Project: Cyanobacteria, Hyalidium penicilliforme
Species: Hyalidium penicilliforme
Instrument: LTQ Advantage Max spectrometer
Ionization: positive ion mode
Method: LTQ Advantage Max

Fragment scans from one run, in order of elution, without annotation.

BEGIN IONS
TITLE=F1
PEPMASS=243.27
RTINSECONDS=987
109.967 29
135.074 41
138.123 54
146.154 38
156.968 29
159.064 112
160.167 131
163.159 26
170.004 21
173.069 250
174.218 198
175.146 50
180.175 36
188.185 310
190.104 162
197.213 110
201.083 292
202.224 999
213.214 25
214.185 22
215.092 104
216.034 77
224.820 51
228.242 179
229.224 76
234.840 64
241.161 33
END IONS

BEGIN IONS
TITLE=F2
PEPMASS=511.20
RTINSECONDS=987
185.136 40
257.076 99
259.143 71
298.866 33
332.362 31
347.190 50
349.120 999
350.307 55
363.911 32
367.300 33
373.121 49
374.941 110
383.393 32
385.330 50
391.459 37
395.427 36
421.179 46
423.398 50
430.361 49
433.436 63
435.251 33
438.392 34
439.127 119
457.442 129
464.274 34
466.543 43
468.678 73
475.017 104
479.174 124
481.549 60
485.254 39
487.855 120
492.343 270
493.520 341
494.447 32
502.713 76
END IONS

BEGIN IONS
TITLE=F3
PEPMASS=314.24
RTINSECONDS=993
91.049 137
105.026 94
106.014 61
107.123 35
107.999 78
108.964 27
132.040 39
133.056 147
134.134 62
135.056 36
140.063 47
141.143 48
142.098 130
144.095 60
166.077 46
168.002 132
169.087 77
180.095 132
192.045 26
194.122 38
196.202 26
206.106 32
208.064 48
218.189 27
220.104 26
233.973 258
248.210 45
266.229 63
267.278 28
271.083 72
272.246 402
274.100 35
276.135 999
277.200 98
278.320 86
286.304 37
END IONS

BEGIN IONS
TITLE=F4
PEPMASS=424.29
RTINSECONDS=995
154.068 86
154.811 131
172.061 114
211.948 65
222.979 73
244.235 999
256.038 204
258.121 63
279.746 63
284.080 152
287.326 73
296.262 83
309.273 64
310.319 268
318.067 229
320.274 72
326.237 167
327.949 201
328.763 71
339.163 146
341.257 113
350.408 71
352.365 340
357.264 106
364.111 215
366.099 493
376.119 81
379.102 172
380.349 116
381.374 132
385.919 106
388.355 343
393.728 243
395.317 99
403.658 110
406.373 450
END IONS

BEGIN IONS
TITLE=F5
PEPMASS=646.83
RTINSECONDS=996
278.147 341
282.759 273
311.188 278
343.337 328
347.289 833
370.816 429
373.731 324
381.437 276
386.148 342
405.421 335
409.237 284
421.355 535
428.299 376
452.001 375
452.764 251
457.268 281
484.821 491
510.574 282
525.239 269
531.145 468
535.297 695
546.620 706
555.384 272
556.473 296
557.775 418
572.836 432
575.323 260
581.382 431
587.314 265
608.269 966
611.302 518
614.824 911
615.611 254
628.482 999
629.290 530
637.881 432
END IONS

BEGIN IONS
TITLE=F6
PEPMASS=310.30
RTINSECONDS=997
90.936 150
93.046 32
104.971 132
106.984 30
108.004 93
124.958 25
131.121 39
133.046 166
137.982 29
140.030 144
141.955 53
160.064 33
163.984 26
166.071 93
167.117 74
178.011 100
179.035 23
180.074 35
192.085 38
194.112 30
204.126 31
206.156 50
217.972 37
220.134 33
230.029 62
232.095 173
234.198 21
246.160 25
264.196 107
268.085 370
272.226 31
274.185 999
275.174 86
282.140 48
END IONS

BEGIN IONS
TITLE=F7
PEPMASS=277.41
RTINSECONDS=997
93.005 134
95.056 94
105.017 69
107.027 100
109.056 111
119.073 59
121.046 291
131.106 85
133.028 89
135.140 201
145.036 67
147.031 137
149.061 430
159.149 66
161.069 291
163.027 598
167.152 71
171.110 140
173.124 65
175.171 329
177.166 156
179.110 74
181.032 120
185.157 112
189.064 113
193.061 196
195.000 188
199.060 63
203.201 90
207.207 497
217.275 297
221.208 496
231.139 203
235.236 235
241.143 631
259.171 999
END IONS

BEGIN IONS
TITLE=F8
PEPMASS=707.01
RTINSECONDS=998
439.183 26
499.155 78
506.343 50
567.079 127
579.100 191
587.384 21
619.430 63
620.418 20
627.067 999
628.064 30
646.956 24
662.488 375
663.574 121
END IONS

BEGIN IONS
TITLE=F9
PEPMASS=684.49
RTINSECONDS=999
648.348 287
665.748 324
666.437 999
667.420 56
END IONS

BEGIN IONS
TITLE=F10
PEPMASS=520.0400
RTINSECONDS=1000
161.173 26
406.023 23
440.033 25
441.948 530
459.246 69
460.091 221
501.321 257
502.011 999
END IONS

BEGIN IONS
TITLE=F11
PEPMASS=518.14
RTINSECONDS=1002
417.175 30
440.043 407
457.957 227
499.935 999
END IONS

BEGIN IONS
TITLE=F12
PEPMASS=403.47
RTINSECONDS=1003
288.123 38
306.198 82
307.219 20
315.167 20
321.389 48
357.262 100
369.264 428
370.257 89
385.253 999
386.265 266
END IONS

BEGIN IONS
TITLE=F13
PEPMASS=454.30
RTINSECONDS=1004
162.006 89
174.058 106
182.233 136
202.833 139
213.214 74
217.113 91
227.127 542
254.267 83
260.077 65
265.221 138
269.089 86
284.237 76
286.115 88
290.159 128
293.188 999
299.328 779
311.239 242
317.391 88
352.216 103
357.330 138
369.726 65
371.349 151
380.746 544
398.340 192
410.492 144
411.400 440
418.480 189
422.243 93
423.706 288
426.247 206
432.397 115
436.255 756
437.701 85
439.237 246
440.032 67
445.084 525
END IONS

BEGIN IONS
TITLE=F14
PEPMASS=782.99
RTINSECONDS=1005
364.248 127
426.365 161
435.340 406
436.329 195
445.382 250
450.446 140
525.408 112
526.325 393
546.380 173
574.471 165
581.573 186
621.861 204
638.962 276
646.964 184
653.404 301
665.395 177
668.958 170
682.751 155
685.722 579
692.540 184
707.777 184
710.749 242
715.379 147
720.144 277
720.866 168
724.592 328
725.482 293
726.651 276
736.755 113
745.334 283
747.230 930
750.901 975
764.456 999
765.329 246
773.814 113
774.793 437
END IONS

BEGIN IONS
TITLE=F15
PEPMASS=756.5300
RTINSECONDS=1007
249.042 64
277.004 62
295.046 33
394.157 137
406.192 27
424.157 436
425.275 77
514.228 93
515.356 41
581.411 999
582.378 281
609.249 382
610.332 86
627.360 558
628.340 153
710.367 41
738.330 354
739.342 117
END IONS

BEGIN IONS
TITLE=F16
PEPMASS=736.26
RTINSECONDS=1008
551.941 42
559.427 91
560.301 237
561.324 26
570.174 30
587.281 291
588.152 999
589.201 81
699.278 27
717.144 59
END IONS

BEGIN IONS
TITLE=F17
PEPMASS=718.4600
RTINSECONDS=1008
228.252 99
306.380 49
307.213 72
322.278 39
325.203 47
344.047 51
349.705 43
350.315 125
351.380 49
352.152 66
367.261 487
368.343 81
384.299 46
419.231 73
436.342 156
437.380 30
453.231 46
473.231 37
491.193 124
502.381 39
508.195 33
526.331 36
543.392 30
554.204 235
555.356 50
571.308 245
572.286 57
589.322 999
590.440 285
659.344 34
672.468 39
673.424 31
683.357 65
690.408 26
700.298 499
701.334 187
END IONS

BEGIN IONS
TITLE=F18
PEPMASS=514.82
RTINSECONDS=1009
233.274 115
234.818 116
236.277 110
257.924 205
262.978 129
268.023 194
278.198 108
286.007 220
287.215 102
300.146 221
302.319 177
369.330 666
373.398 229
377.204 253
381.286 113
383.462 145
385.432 651
411.354 110
414.797 329
416.168 212
428.232 356
442.250 270
443.411 246
457.178 130
469.373 251
470.192 500
476.424 119
477.213 373
478.301 444
479.340 146
479.985 170
482.406 683
496.378 999
497.457 363
500.017 189
505.046 282
END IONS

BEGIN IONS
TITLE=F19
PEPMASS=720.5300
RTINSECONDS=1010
228.266 62
307.327 80
308.317 57
325.290 48
350.216 140
351.285 140
352.155 68
353.070 43
367.326 360
368.360 382
369.341 56
385.431 43
419.281 77
420.353 67
436.339 90
437.355 123
491.156 47
492.232 73
527.213 43
555.269 269
556.273 97
571.276 55
572.347 269
573.338 101
589.384 222
590.399 999
591.369 442
592.399 59
633.452 82
676.489 254
677.517 76
684.400 69
685.398 44
701.322 602
702.356 284
703.367 83
END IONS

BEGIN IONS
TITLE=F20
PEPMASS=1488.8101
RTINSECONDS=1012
479.956 103
506.021 69
510.295 180
561.214 262
608.891 56
627.479 462
628.357 228
672.671 117
690.515 312
712.056 114
738.309 145
753.984 102
756.407 999
772.366 457
789.950 77
958.560 234
969.366 145
1110.150 92
1302.256 128
1342.307 422
1360.416 317
1402.173 335
1405.747 179
1423.364 523
1429.480 149
1453.276 80
1456.135 52
1471.406 186
END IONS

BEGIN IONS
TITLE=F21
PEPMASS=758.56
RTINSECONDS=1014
249.058 54
250.174 24
276.936 42
277.965 23
295.078 31
394.168 118
395.195 102
396.274 36
424.199 306
425.192 290
426.186 111
484.185 21
514.252 39
515.294 80
516.471 25
581.427 279
582.396 999
583.383 310
584.386 61
609.444 130
610.311 423
611.280 138
612.335 21
627.542 168
628.411 450
629.342 164
630.395 24
711.422 48
739.323 402
740.392 159
END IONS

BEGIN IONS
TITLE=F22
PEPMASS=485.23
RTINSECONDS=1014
187.217 90
229.961 62
247.204 62
250.226 58
286.357 104
293.211 181
312.162 127
324.844 125
326.281 201
347.409 74
355.363 281
367.350 67
378.848 315
385.313 193
398.427 80
404.172 272
411.120 114
412.334 192
413.354 211
416.715 118
425.373 366
427.381 72
429.147 449
439.651 105
443.309 274
452.013 93
455.436 92
456.396 280
457.482 999
458.369 404
464.524 64
466.328 109
467.477 334
470.391 311
471.242 583
475.796 88
END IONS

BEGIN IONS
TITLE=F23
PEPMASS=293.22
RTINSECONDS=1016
134.981 21
149.041 204
159.034 194
161.049 108
176.998 784
178.986 46
191.112 60
195.087 25
236.781 20
239.238 23
257.199 230
275.083 999
END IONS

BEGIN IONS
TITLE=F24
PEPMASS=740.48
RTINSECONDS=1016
389.316 38
458.316 40
524.261 23
545.320 21
593.337 70
611.331 999
612.379 152
656.332 23
674.402 87
675.494 31
698.457 28
706.377 97
707.419 22
722.343 136
723.297 109
724.341 21
END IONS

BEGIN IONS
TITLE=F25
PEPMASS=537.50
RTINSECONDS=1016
185.065 668
203.102 177
227.275 113
235.989 127
259.196 717
260.171 332
277.303 81
306.279 78
316.073 74
322.141 120
344.059 101
358.178 71
375.239 999
376.357 255
379.907 160
382.123 97
384.958 124
387.235 99
402.730 114
404.267 101
409.265 151
423.248 128
433.939 75
445.332 70
450.343 225
453.313 87
476.974 158
481.273 243
496.382 131
501.367 101
505.774 179
506.711 130
518.952 448
519.626 597
520.513 230
521.480 154
END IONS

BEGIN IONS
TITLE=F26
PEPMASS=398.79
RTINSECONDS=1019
115.974 46
131.034 74
191.174 52
206.783 158
221.239 59
236.064 49
256.150 114
269.257 126
283.192 83
288.255 47
306.928 67
308.960 46
318.199 84
321.398 60
325.177 72
330.352 219
334.393 70
337.057 56
338.204 60
339.414 111
342.745 67
352.679 98
361.309 271
362.239 236
367.439 92
369.841 66
370.456 76
371.331 102
376.266 67
380.309 999
381.287 247
382.379 95
384.411 126
385.269 115
390.068 125
397.259 126
END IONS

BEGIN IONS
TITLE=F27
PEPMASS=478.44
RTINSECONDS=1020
145.127 24
204.995 22
213.879 48
228.180 34
239.808 29
260.273 116
278.278 31
279.212 60
300.104 31
316.377 22
363.159 286
364.146 40
378.999 73
380.424 32
389.298 28
396.229 197
397.324 66
406.166 56
414.336 999
415.353 278
418.252 47
420.252 23
424.386 232
425.313 32
430.517 34
432.312 171
433.470 50
434.479 27
442.237 552
443.436 163
446.258 67
450.355 345
451.441 61
460.318 356
461.267 59
463.189 27
END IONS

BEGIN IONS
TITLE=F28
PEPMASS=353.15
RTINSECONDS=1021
120.993 20
135.059 21
162.978 105
177.223 36
233.073 59
243.244 237
261.195 999
263.190 50
279.117 42
288.784 41
296.872 25
335.231 174
END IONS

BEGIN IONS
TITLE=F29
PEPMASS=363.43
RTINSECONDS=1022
135.005 23
151.089 185
169.054 193
232.126 282
266.185 999
END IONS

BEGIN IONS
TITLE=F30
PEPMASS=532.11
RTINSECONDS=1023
161.148 170
259.026 289
265.202 171
277.808 354
290.120 251
339.383 168
352.773 444
354.218 205
357.275 197
370.258 200
375.178 241
380.437 388
381.256 593
397.048 171
401.228 490
410.069 177
412.223 535
425.193 194
432.268 236
440.774 292
441.488 394
444.709 214
450.273 324
451.034 358
453.499 182
461.454 300
468.465 405
489.444 281
494.223 226
496.278 265
501.436 908
513.334 999
514.277 903
515.177 438
516.435 629
518.362 554
END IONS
